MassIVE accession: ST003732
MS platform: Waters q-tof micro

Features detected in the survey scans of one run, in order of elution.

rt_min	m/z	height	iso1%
7.24	968.770	2.4e3	-
7.24	923.728	1.7e3	-
7.26	338.342	3.5e3	-
7.26	895.752	1.6e3	-
7.27	976.769	5.1e3	-
7.27	889.659	1.6e3	-
7.27	950.753	4.7e3	-
7.27	873.685	3.0e3	-
7.27	864.684	2.4e3	-
7.27	1002.784	2.0e3	-
7.27	922.762	1.7e3	-
7.27	1009.825	1.4e3	-
7.28	894.620	1.2e4	70
7.28	842.724	4.6e3	72
7.28	863.668	3.8e3	46
7.28	977.770	3.0e3	-
7.28	890.748	2.7e3	59
7.28	1028.801	1.9e3	-
7.28	944.774	3.6e3	-
7.28	847.679	3.3e3	45
7.28	750.708	2.3e3	-
7.28	883.745	1.5e3	78
7.28	869.741	2.8e3	-
7.28	863.653	2.8e3	62
7.28	750.699	1.7e3	-
7.28	966.702	1.4e3	64
7.29	729.638	1.7e3	-
7.29	745.611	1.7e3	56
7.29	816.707	4.3e3	56
7.29	821.660	3.0e3	54
7.29	978.786	2.9e3	51
7.29	724.682	2.2e3	-
7.29	945.774	1.8e3	-
7.30	1033.840	1.1e4	36
7.30	844.732	1.7e3	46
7.30	573.491	1.5e3	-
7.30	857.730	1.4e3	60
7.30	925.739	1.9e3	-
7.30	729.634	1.7e3	60
7.30	708.525	1.7e3	-
7.31	1058.852	6.4e3	77
7.31	837.637	2.5e3	56
7.31	708.509	2.1e3	-
7.31	1034.869	2.1e3	56
7.32	837.524	2.4e3	-
7.32	924.740	3.6e3	-
7.32	889.672	2.6e3	64
7.32	858.451	1.7e3	52
7.32	547.474	1.6e3	-
7.33	909.770	1.9e3	-
7.33	915.696	3.1e3	-
7.34	1002.765	2.1e3	-
7.34	947.789	2.0e3	-
7.34	1030.824	1.6e3	-
7.34	1017.733	2.5e3	101
7.34	934.873	2.0e3	-
7.34	896.762	1.8e3	-
7.34	947.780	1.6e3	-
7.34	703.620	1.4e3	-
7.34	922.778	1.7e3	59
7.35	1001.752	2.3e3	-
7.35	840.666	1.6e3	-
7.35	799.663	1.4e3	-
7.35	813.637	8.3e3	60
7.35	996.803	4.3e3	-
7.36	997.805	4.4e3	-
7.36	942.703	1.6e3	-
7.36	797.663	9.2e3	55
7.36	991.715	5.2e3	-
7.36	833.729	5.1e3	-
7.36	1059.847	2.7e3	-
7.36	1012.836	1.7e3	-
7.36	900.713	1.6e3	-
7.36	935.780	1.5e3	-
7.36	846.749	1.5e3	-
7.36	1085.858	1.4e3	-
7.37	998.808	2.2e3	-
7.37	821.745	2.1e3	50
7.37	992.719	3.6e3	-
7.37	226.952	2.5e3	-
7.37	1011.811	2.2e3	66
7.37	859.757	1.9e3	-
7.37	975.738	4.4e3	85
7.37	944.795	1.9e3	-
7.37	186.222	1.6e3	-
7.37	873.707	1.5e3	-
7.38	772.650	8.7e3	28
7.38	970.788	8.4e3	79
7.38	761.602	4.4e3	-
7.38	1084.868	3.3e3	68
7.38	807.719	7.0e3	56
7.38	840.645	1.7e3	-
7.38	794.718	8.0e3	43
7.38	781.708	2.4e3	-
7.38	949.729	2.3e3	-
7.39	986.798	1.6e3	-
7.39	761.607	6.5e3	51
7.39	745.629	6.1e3	52
7.39	839.653	4.5e3	60
7.39	965.700	3.5e3	43
7.39	1069.355	2.8e3	-
7.39	1068.349	2.4e3	-
7.39	950.733	2.3e3	-
7.39	1071.362	1.9e3	62
7.39	944.774	5.5e3	74
7.39	834.734	2.6e3	-
7.39	1032.850	1.6e3	-
7.40	818.724	1.1e4	-
7.40	741.679	7.3e3	29
7.40	995.848	1.9e3	-
7.40	781.700	2.8e3	-
7.41	970.812	6.6e3	-
7.41	369.352	3.5e3	38
7.41	895.757	3.4e3	-
7.41	860.746	1.9e3	-
7.41	954.780	1.8e3	-
7.41	819.726	7.5e3	58
7.41	823.680	4.5e3	52
7.41	722.508	1.7e3	-
7.41	994.817	2.3e3	91
7.41	948.777	1.7e3	-
7.42	969.819	1.0e4	-
7.42	968.806	1.0e4	-
7.42	896.755	1.5e3	-
7.42	942.788	1.2e4	70
7.42	1020.836	1.9e3	65
7.42	964.771	1.4e3	69
7.43	1056.835	5.7e3	74
7.43	859.751	3.0e3	58
7.43	980.809	2.2e3	42
7.44	1032.838	2.6e3	80
7.44	549.487	1.9e3	-
7.44	873.767	1.6e3	-
7.44	963.800	1.6e3	61
7.44	912.781	2.5e3	-
7.44	631.468	2.4e3	59
7.45	941.701	8.4e3	56
7.45	631.474	2.8e3	51
7.45	547.473	2.0e3	-
7.45	885.765	3.0e3	-
7.45	602.524	3.0e3	-
7.45	577.513	2.6e3	-
7.45	925.729	7.2e3	-
7.45	961.801	6.4e3	66
7.45	865.669	3.5e3	74
7.45	603.533	3.1e3	-
7.45	708.509	2.0e3	-
7.45	924.778	1.4e3	-
7.46	845.743	6.7e3	73
7.46	1032.845	2.6e3	-
7.46	1003.767	1.7e3	-
7.46	820.757	1.5e3	-
7.46	186.222	1.5e3	-
7.46	915.686	8.5e3	62
7.46	935.783	7.0e3	72
7.46	766.717	1.5e3	-
7.46	899.713	8.1e3	60
7.46	923.782	4.7e3	-
7.46	898.771	2.9e3	-
7.46	874.697	2.0e3	-
7.46	940.814	1.9e3	52
7.46	824.674	1.7e3	-
7.47	868.740	8.8e3	62
7.47	889.686	2.3e3	-
7.47	1019.746	2.3e3	45
7.47	996.802	2.3e3	-
7.47	780.707	1.6e3	-
7.47	1004.779	1.4e3	53
7.47	889.667	3.5e3	71
7.47	994.806	1.6e3	-
7.47	745.625	1.5e3	-
7.47	547.469	1.5e3	-
7.47	914.795	4.2e3	68
7.47	916.774	3.9e3	53
7.48	999.820	3.7e3	79
7.48	909.769	3.7e3	45
7.48	873.698	3.0e3	-
7.48	970.788	2.8e3	69
7.48	938.804	2.2e3	-
7.48	1014.829	2.2e3	-
7.48	902.740	2.0e3	-
7.48	754.698	1.5e3	-
7.48	1003.783	1.4e3	-
7.48	709.508	1.4e3	-
7.48	972.802	1.1e4	-
7.48	993.731	5.0e3	63
7.48	631.466	1.6e3	-
7.48	989.833	1.5e3	-
7.49	1013.829	3.8e3	-
7.49	988.817	3.7e3	41
7.49	943.710	3.1e3	-
7.49	918.703	2.1e3	60
7.49	1006.820	2.0e3	56
7.49	973.805	8.9e3	64
7.49	967.717	7.5e3	66
7.49	942.782	2.1e3	-
7.50	871.759	8.3e3	-
7.50	891.683	4.6e3	63
7.50	722.512	1.6e3	-
7.50	951.745	9.2e3	58
